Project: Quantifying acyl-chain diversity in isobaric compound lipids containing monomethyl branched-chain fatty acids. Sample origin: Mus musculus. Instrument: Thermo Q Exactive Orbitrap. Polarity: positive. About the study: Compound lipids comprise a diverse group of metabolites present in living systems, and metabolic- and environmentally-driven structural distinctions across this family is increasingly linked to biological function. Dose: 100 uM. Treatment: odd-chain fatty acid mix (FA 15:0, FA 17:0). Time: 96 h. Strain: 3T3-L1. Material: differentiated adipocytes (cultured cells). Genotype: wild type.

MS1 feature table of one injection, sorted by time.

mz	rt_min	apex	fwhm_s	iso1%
832.7388	29.07	3.6e5	2	67
827.7981	29.12	5.4e5	7	58
914.9028	29.13	4.1e5	7	62
928.9184	29.13	7.2e5	7	63
619.6021	29.15	4.0e5	15	47
537.5241	29.16	4.5e5	9	-
948.8950	29.18	4.0e6	12	64
953.8508	29.18	4.8e5	12	-
1014.9419	29.18	4.2e5	10	87
892.8693	29.19	1.8e6	12	66
897.8242	29.19	4.9e5	12	65
822.7539	29.22	1.7e6	5	59
850.7848	29.22	1.5e6	4	53
848.7698	29.22	1.5e6	5	59
820.7387	29.22	1.3e6	5	53
836.7696	29.22	1.1e6	5	57
834.7545	29.22	8.6e5	5	60
876.8014	29.22	8.2e5	4	-
808.7384	29.22	8.0e5	4	51
862.7853	29.22	7.0e5	4	55
864.8004	29.22	6.4e5	5	54
878.8157	29.22	5.4e5	5	-
846.7542	29.22	4.7e5	4	63
810.7534	29.22	4.5e5	4	59
806.7230	29.22	4.5e5	4	-
874.7860	29.22	3.8e5	4	58
818.7232	29.22	3.8e5	5	51
796.7374	29.22	3.8e5	4	-
591.5708	29.22	3.5e5	10	40
792.7072	29.22	3.4e5	4	51
988.9265	29.26	2.0e6	22	70
922.8794	29.30	2.9e6	8	65
862.7852	29.35	6.3e5	4	-
565.5547	29.36	1.2e6	7	37
537.5242	29.36	4.9e5	8	43
872.8117	29.37	4.0e5	6	-
822.7539	29.38	1.8e6	4	59
850.7845	29.38	1.3e6	4	-
848.7696	29.38	1.3e6	4	58
820.7385	29.38	1.2e6	4	57
